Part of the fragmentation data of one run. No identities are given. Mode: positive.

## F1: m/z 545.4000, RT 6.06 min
543.3842 ... 18 / 545.3995 ... 100

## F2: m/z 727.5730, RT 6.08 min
227.1784 ... 1 / 255.2127 ... 1 / 633.4563 ... 2 /
649.4321 ... 1 / 727.5735 ... 100

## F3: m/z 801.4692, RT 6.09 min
721.5109 ... 100 / 722.5145 ... 39 / 723.5164 ... 10

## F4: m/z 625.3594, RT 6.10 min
545.3998 ... 100 / 546.4036 ... 30 / 547.4057 ... 6 /
622.0291 ... 11 / 623.0326 ... 3

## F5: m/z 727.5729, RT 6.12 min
89.0151 ... 1 / 122.0594 ... 1 / 124.0499 ... 2 /
133.0495 ... 1 / 227.1788 ... 1 / 228.1803 ... 1 /
255.2132 ... 1 / 523.4247 ... 1 / 545.3994 ... 2 /
546.4026 ... 1 / 633.4554 ... 17 / 634.4579 ... 4 /
647.4401 ... 1 / 649.4306 ... 7 / 650.4345 ... 2 /
651.4280 ... 1 / 685.4371 ... 1 / 686.4390 ... 1 /
727.5728 ... 100

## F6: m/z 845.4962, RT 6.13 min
765.5377 ... 100 / 766.5416 ... 43 / 767.5441 ... 11

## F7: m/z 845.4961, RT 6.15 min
765.5380 ... 100 / 766.5419 ... 41 / 767.5447 ... 11 /
768.5457 ... 2

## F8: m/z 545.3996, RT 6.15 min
133.0518 ... 1 / 189.0129 ... 1 / 465.2266 ... 1 /
504.3248 ... 1 / 543.3841 ... 12 / 545.3998 ... 100

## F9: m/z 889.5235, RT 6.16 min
809.5646 ... 100 / 810.5686 ... 47 / 811.5724 ... 11 /
812.5721 ... 3

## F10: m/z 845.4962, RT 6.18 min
765.5379 ... 100 / 766.5423 ... 43 / 767.5455 ... 11

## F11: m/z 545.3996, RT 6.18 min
123.0443 ... 1 / 124.0506 ... 1 / 162.9618 ... 1 /
178.9563 ... 1 / 180.9728 ... 2 / 189.0134 ... 1 /
387.2265 ... 1 / 403.2419 ... 2 / 465.2254 ... 1 /
504.3250 ... 1 / 543.2482 ... 1 / 543.3128 ... 1 /
543.3838 ... 18 / 545.3997 ... 100

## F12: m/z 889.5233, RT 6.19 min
455.2367 ... 2 / 809.5641 ... 100 / 810.5687 ... 43 /
811.5724 ... 12

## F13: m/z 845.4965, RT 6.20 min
765.5379 ... 100 / 766.5417 ... 42 / 767.5447 ... 10

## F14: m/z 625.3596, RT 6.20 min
477.9865 ... 3 / 540.0030 ... 6 / 545.3999 ... 100 /
546.4033 ... 32 / 547.4051 ... 6 / 558.0148 ... 2 /
622.0287 ... 51 / 623.0325 ... 14

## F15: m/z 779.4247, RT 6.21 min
89.0155 ... 1 / 133.0500 ... 1 / 177.0820 ... 1 /
411.2123 ... 1 / 455.2345 ... 1 / 659.4713 ... 1 /
677.4811 ... 2 / 678.4885 ... 1 / 679.4897 ... 2 /
680.5001 ... 1 / 699.5336 ... 1 / 777.5717 ... 1 /
779.4244 ... 100

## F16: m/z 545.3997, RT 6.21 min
95.0429 ... 1 / 97.0255 ... 1 / 119.9336 ... 1 /
123.0427 ... 1 / 124.0500 ... 1 / 133.0490 ... 1 /
160.9419 ... 1 / 162.9585 ... 1 / 173.0446 ... 1 /
177.0846 ... 1 / 178.9542 ... 1 / 180.9730 ... 5 /
193.0942 ... 1 / 217.0817 ... 1 / 232.0334 ... 1 /
237.0936 ... 1 / 237.1267 ... 1 / 353.2943 ... 2 /
363.1498 ... 1 / 387.2283 ... 4 / 403.2432 ... 4 /
404.2466 ... 1 / 465.2129 ... 1 / 485.2036 ... 1 /
493.9867 ... 1 / 504.3216 ... 2 / 543.3847 ... 17 /
545.3996 ... 100

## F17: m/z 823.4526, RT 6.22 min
89.0148 ... 1 / 133.0510 ... 2 / 177.0829 ... 1 /
455.2341 ... 5 / 456.2390 ... 1 / 703.5035 ... 1 /
721.5089 ... 2 / 722.5146 ... 3 / 723.5146 ... 3 /
724.5169 ... 1 / 820.5673 ... 1 / 821.5970 ... 1 /
823.4513 ... 100

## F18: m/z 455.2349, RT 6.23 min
109.0628 ... 1 / 122.0584 ... 1 / 123.0430 ... 1 /
124.0510 ... 2 / 142.9045 ... 20 / 144.8990 ... 1 /
160.9162 ... 1 / 331.2452 ... 1 / 375.2741 ... 5 /
376.2731 ... 1 / 377.1671 ... 1 / 411.2066 ... 1 /
413.2074 ... 1 / 455.2342 ... 100

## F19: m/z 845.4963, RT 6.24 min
765.5366 ... 100 / 766.5406 ... 42 / 767.5424 ... 10 /
768.5455 ... 2

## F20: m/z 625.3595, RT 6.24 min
393.9586 ... 3 / 413.9687 ... 3 / 455.9816 ... 2 /
475.9891 ... 3 / 477.9839 ... 4 / 540.0034 ... 11 /
541.0052 ... 3 / 545.4000 ... 100 / 546.4033 ... 31 /
547.4059 ... 6 / 558.0155 ... 4 / 622.0292 ... 88 /
623.0320 ... 24

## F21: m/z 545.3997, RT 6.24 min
109.0607 ... 1 / 113.0199 ... 1 / 123.0409 ... 1 /
124.0478 ... 1 / 133.0508 ... 1 / 150.9574 ... 1 /
153.0588 ... 1 / 162.9598 ... 2 / 178.9562 ... 2 /
180.9715 ... 7 / 198.9922 ... 1 / 353.2892 ... 1 /
359.2121 ... 1 / 361.2310 ... 1 / 385.2310 ... 1 /
387.2266 ... 5 / 388.2330 ... 1 / 403.2441 ... 11 /
404.2500 ... 1 / 426.2588 ... 1 / 428.2583 ... 1 /
483.2009 ... 1 / 487.2992 ... 1 / 527.3903 ... 1 /
529.3547 ... 1 / 543.3015 ... 1 / 543.3832 ... 20 /
545.4000 ... 100

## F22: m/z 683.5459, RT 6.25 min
326.2889 ... 2 / 337.1123 ... 1 / 395.2085 ... 1 /
501.3748 ... 3 / 502.3756 ... 2 / 513.2532 ... 1 /
515.3931 ... 1 / 589.4297 ... 7 / 590.4274 ... 2 /
603.4436 ... 53 / 604.4462 ... 19 / 605.4057 ... 7 /
606.4169 ... 2 / 681.5252 ... 7 / 683.5450 ... 100

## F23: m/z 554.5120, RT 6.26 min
88.0313 ... 8 / 106.0455 ... 11 / 227.1779 ... 5 /
255.2117 ... 9 / 270.2239 ... 52 / 271.2275 ... 10 /
283.2458 ... 9 / 288.2368 ... 4 / 298.2576 ... 100 /
299.2614 ... 21 / 311.2788 ... 4 / 316.2695 ... 8 /
326.2912 ... 96 / 327.2943 ... 21 / 328.2975 ... 2 /
344.3029 ... 7 / 353.2904 ... 3 / 354.3243 ... 44 /
355.3284 ... 11 / 372.3374 ... 3 / 536.5002 ... 3

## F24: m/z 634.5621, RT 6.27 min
227.1776 ... 92 / 228.1810 ... 14 / 255.2116 ... 100 /
256.2148 ... 16

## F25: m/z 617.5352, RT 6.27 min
227.1776 ... 97 / 228.1810 ... 15 / 255.2116 ... 100 /
256.2152 ... 18 / 393.9611 ... 2 / 455.9802 ... 3 /
475.9902 ... 2 / 477.9841 ... 4 / 540.0015 ... 14 /
558.0138 ... 5

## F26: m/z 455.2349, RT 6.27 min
121.0632 ... 1 / 124.0496 ... 3 / 142.9042 ... 23 /
149.0919 ... 1 / 160.9174 ... 2 / 226.9971 ... 1 /
237.0898 ... 1 / 331.2481 ... 1 / 375.2716 ... 4 /
377.1644 ... 1 / 377.2878 ... 1 / 411.2013 ... 2 /
412.2148 ... 1 / 455.2354 ... 100

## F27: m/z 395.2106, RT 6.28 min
87.0009 ... 4 / 95.0418 ... 4 / 103.0348 ... 5 /
123.0425 ... 3 / 124.0484 ... 7 / 134.0622 ... 2 /
142.9041 ... 100 / 144.9015 ... 8 / 160.9171 ... 7 /
163.0791 ... 2 / 375.2111 ... 3 / 379.3034 ... 2 /
393.1995 ... 11 / 395.2109 ... 70

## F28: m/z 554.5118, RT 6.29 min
88.0311 ... 9 / 106.0456 ... 13 / 227.1773 ... 6 /
255.2118 ... 9 / 270.2241 ... 81 / 271.2277 ... 15 /
283.2457 ... 10 / 288.2360 ... 5 / 298.2577 ... 100 /
299.2614 ... 21 / 300.2623 ... 2 / 311.2792 ... 7 /
316.2702 ... 8 / 326.2912 ... 94 / 327.2946 ... 23 /
328.2991 ... 3 / 344.3041 ... 7 / 353.2887 ... 5 /
354.3245 ... 55 / 355.3279 ... 14 / 372.3363 ... 5 /
536.5029 ... 3

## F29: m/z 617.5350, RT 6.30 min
89.0154 ... 2 / 133.0495 ... 2 / 227.1777 ... 100 /
228.1809 ... 19 / 255.2116 ... 67 / 256.2161 ... 9 /
331.9408 ... 2 / 393.9591 ... 4 / 413.9662 ... 3 /
415.9635 ... 2 / 455.9802 ... 4 / 475.9872 ... 4 /
477.9829 ... 8 / 540.0027 ... 23 / 558.0157 ... 9

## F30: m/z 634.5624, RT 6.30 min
227.1774 ... 100 / 228.1810 ... 16 / 255.2116 ... 61 /
256.2164 ... 10 / 559.4125 ... 4

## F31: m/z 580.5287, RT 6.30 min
88.0314 ... 3 / 106.0455 ... 6 / 255.2121 ... 5 /
270.2245 ... 2 / 298.2577 ... 100 / 299.2610 ... 19 /
300.2642 ... 2 / 309.2628 ... 5 / 316.2705 ... 6 /
352.3086 ... 33 / 353.3119 ... 8 / 370.3199 ... 6 /
501.3721 ... 17 / 502.3747 ... 5

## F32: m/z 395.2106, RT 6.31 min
80.0037 ... 2 / 86.9981 ... 2 / 103.0336 ... 3 /
109.0619 ... 4 / 123.0420 ... 7 / 123.0809 ... 2 /
124.0473 ... 8 / 142.9044 ... 100 / 144.8996 ... 3 /
147.0823 ... 2 / 150.1048 ... 2 / 160.9168 ... 4 /
171.0886 ... 2 / 175.1169 ... 2 / 183.0800 ... 2 /
183.9391 ... 2 / 251.1557 ... 2 / 322.2355 ... 2 /
323.2452 ... 3 / 393.2021 ... 16 / 395.2110 ... 50

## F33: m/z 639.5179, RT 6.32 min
124.0490 ... 1 / 227.1757 ... 1 / 397.3194 ... 1 /
559.4143 ... 10 / 560.4189 ... 3 / 561.3951 ... 2 /
562.4113 ... 1 / 639.5175 ... 100

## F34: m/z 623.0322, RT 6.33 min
289.9288 ... 4 / 331.9396 ... 7 / 333.9359 ... 4 /
351.9464 ... 7 / 393.9594 ... 17 / 413.9679 ... 13 /
415.9635 ... 10 / 455.9790 ... 16 / 457.9766 ... 4 /
475.9865 ... 16 / 477.9833 ... 34 / 478.9807 ... 4 /
540.0033 ... 79 / 541.0058 ... 9 / 545.3995 ... 90 /
546.4026 ... 20 / 558.0137 ... 26 / 623.0316 ... 100

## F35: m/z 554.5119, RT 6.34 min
106.0457 ... 23 / 124.0485 ... 10 / 204.9773 ... 8 /
227.1756 ... 9 / 254.2271 ... 14 / 255.2120 ... 16 /
270.2242 ... 77 / 271.2291 ... 16 / 282.2600 ... 13 /
283.2458 ... 14 / 288.2359 ... 8 / 298.2570 ... 98 /
299.2600 ... 14 / 310.2945 ... 12 / 311.2786 ... 8 /
316.2697 ... 8 / 326.2917 ... 100 / 327.2940 ... 11 /
353.2924 ... 61 / 354.3255 ... 53 / 355.3264 ... 15 /
397.3196 ... 14 / 431.2576 ... 35 / 432.2604 ... 11 /
433.2516 ... 17 / 471.3593 ... 23 / 472.3665 ... 14 /
473.3396 ... 20

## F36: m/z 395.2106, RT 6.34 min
86.9989 ... 3 / 99.0022 ... 3 / 101.0540 ... 2 /
103.0342 ... 12 / 109.0592 ... 3 / 122.0560 ... 2 /
123.0421 ... 6 / 123.0789 ... 5 / 124.0485 ... 13 /
134.0611 ... 3 / 137.0611 ... 3 / 139.0401 ... 2 /
142.9041 ... 100 / 144.9048 ... 7 / 151.0765 ... 2 /
153.0555 ... 2 / 160.9181 ... 8 / 161.0978 ... 3 /
163.0780 ... 3 / 193.0570 ... 2 / 209.0483 ... 2 /
322.2379 ... 4 / 393.2038 ... 16 / 395.2117 ... 65

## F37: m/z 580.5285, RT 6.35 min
88.0312 ... 4 / 106.0454 ... 6 / 124.0498 ... 3 /
255.2120 ... 7 / 298.2576 ... 41 / 299.2614 ... 8 /
309.2634 ... 5 / 316.2702 ... 6 / 352.3085 ... 100 /
353.3119 ... 24 / 354.3145 ... 3 / 370.3205 ... 5 /
501.3720 ... 17 / 502.3752 ... 5

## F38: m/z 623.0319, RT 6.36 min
289.9275 ... 4 / 331.9391 ... 7 / 351.9466 ... 6 /
393.9608 ... 15 / 413.9677 ... 9 / 415.9632 ... 9 /
455.9805 ... 15 / 457.9774 ... 5 / 475.9889 ... 16 /
477.9843 ... 30 / 540.0026 ... 85 / 541.0053 ... 8 /
545.3998 ... 78 / 546.4036 ... 18 / 558.0145 ... 26 /
623.0320 ... 100

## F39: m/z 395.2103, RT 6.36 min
83.0051 ... 3 / 83.0395 ... 2 / 97.0224 ... 4 /
103.0379 ... 2 / 109.0615 ... 2 / 123.0056 ... 3 /
123.0440 ... 4 / 124.0504 ... 11 / 125.0560 ... 3 /
135.0806 ... 3 / 137.0581 ... 4 / 139.0422 ... 2 /
142.9045 ... 100 / 160.9167 ... 8 / 175.0847 ... 3 /
237.0867 ... 3 / 322.2404 ... 3 / 323.2421 ... 3 /
325.2237 ... 2 / 375.2061 ... 3 / 393.2007 ... 19 /
395.2105 ... 57

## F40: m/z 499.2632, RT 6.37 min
124.0493 ... 2 / 142.9044 ... 12 / 144.9038 ... 1 /
160.9170 ... 1 / 375.2732 ... 1 / 419.3035 ... 3 /
420.3064 ... 1 / 497.2752 ... 1 / 499.2632 ... 100

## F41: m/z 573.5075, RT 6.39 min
89.0158 ... 2 / 227.1776 ... 94 / 228.1810 ... 15 /
255.2116 ... 100 / 256.2148 ... 17 / 257.2194 ... 2

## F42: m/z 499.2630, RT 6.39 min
89.0158 ... 1 / 124.0488 ... 1 / 142.9041 ... 13 /
160.9166 ... 1 / 195.0953 ... 1 / 419.3028 ... 3 /
420.3055 ... 1 / 497.2721 ... 1 / 499.2627 ... 100

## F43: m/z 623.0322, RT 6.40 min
124.0489 ... 7 / 287.9289 ... 3 / 289.9247 ... 4 /
331.9394 ... 9 / 351.9489 ... 6 / 393.9601 ... 19 /
395.9552 ... 4 / 413.9678 ... 11 / 415.9640 ... 12 /
455.9812 ... 16 / 457.9764 ... 5 / 475.9888 ... 16 /
477.9834 ... 28 / 540.0026 ... 84 / 541.0045 ... 10 /
545.3992 ... 79 / 546.4027 ... 17 / 558.0144 ... 28 /
559.0154 ... 4 / 623.0319 ... 100

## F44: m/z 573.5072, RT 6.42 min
227.1777 ... 100 / 228.1813 ... 15 / 255.2116 ... 69 /
256.2151 ... 11 / 397.3207 ... 3

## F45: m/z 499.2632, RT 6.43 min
85.0550 ... 1 / 89.0160 ... 4 / 124.0483 ... 1 /
133.0510 ... 5 / 142.9045 ... 12 / 151.0642 ... 2 /
160.9167 ... 1 / 169.0542 ... 1 / 177.0839 ... 1 /
195.0968 ... 6 / 196.0992 ... 1 / 379.3078 ... 1 /
419.3036 ... 3 / 419.3638 ... 3 / 420.3053 ... 1 /
497.2678 ... 1 / 499.2634 ... 100

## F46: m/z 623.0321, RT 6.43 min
124.0499 ... 17 / 287.9319 ... 4 / 289.9251 ... 6 /
331.9390 ... 11 / 351.9465 ... 7 / 393.9620 ... 20 /
413.9683 ... 12 / 415.9656 ... 10 / 441.3487 ... 14 /
442.3516 ... 4 / 455.9815 ... 14 / 457.9781 ... 5 /
475.9886 ... 17 / 477.9831 ... 32 / 540.0032 ... 84 /
541.0087 ... 8 / 545.4004 ... 87 / 546.4036 ... 19 /
558.0142 ... 26 / 621.5073 ... 5 / 623.0318 ... 100

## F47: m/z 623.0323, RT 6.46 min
102.0870 ... 5 / 124.0492 ... 34 / 289.9258 ... 5 /
291.9202 ... 4 / 331.9395 ... 6 / 333.9352 ... 4 /
351.9479 ... 7 / 353.9448 ... 6 / 393.9606 ... 18 /
413.9681 ... 13 / 415.9645 ... 10 / 441.3479 ... 25 /
442.3517 ... 7 / 455.9812 ... 16 / 457.9790 ... 5 /
475.9875 ... 19 / 477.9830 ... 32 / 478.9803 ... 5 /
485.3751 ... 7 / 540.0032 ... 85 / 541.0079 ... 10 /
545.3999 ... 89 / 546.4032 ... 21 / 558.0142 ... 30 /
621.5071 ... 17 / 623.0317 ... 100

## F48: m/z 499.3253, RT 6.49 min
85.0559 ... 18 / 89.0153 ... 75 / 107.0271 ... 8 /
111.0771 ... 6 / 113.0935 ... 7 / 123.0037 ... 8 /
123.0430 ... 8 / 124.0471 ... 7 / 124.9533 ... 6 /
133.0502 ... 100 / 134.0522 ... 9 / 139.0448 ... 7 /
142.9048 ... 50 / 144.8998 ... 7 / 151.0634 ... 28 /
160.9175 ... 10 / 177.0825 ... 20 / 180.0397 ... 5 /
195.0959 ... 98 / 196.1005 ... 6 / 197.1006 ... 7 /
419.3009 ... 12 / 419.3649 ... 35 / 420.3708 ... 11 /
421.1910 ... 5 / 423.3288 ... 7 / 483.3550 ... 8 /
497.2720 ... 18

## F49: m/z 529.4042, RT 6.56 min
227.1777 ... 12 / 228.1808 ... 2 / 255.2120 ... 12 /
256.2154 ... 2 / 527.3886 ... 10 / 529.4039 ... 100

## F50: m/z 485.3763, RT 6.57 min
483.3615 ... 14 / 485.3763 ... 100

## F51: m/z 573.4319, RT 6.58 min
571.4162 ... 19 / 573.4319 ... 100

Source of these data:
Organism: Pseudo-nitzschia multistriata
Mass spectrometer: impact HD
Study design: and exo-metabolomes of different Pseudo-nitzschia multistriata diatom strains were profiled by LC-MS/MS. Cell pellets (endometabolome) and culture medium extracts (exometabolome) from many strains were analysed, together with medium blanks and QC runs.
Sample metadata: extract: methanol; C18 solid phase extraction; material: culture supernatant (exometabolome)
Title: Pseudo-nitzschia multistriata
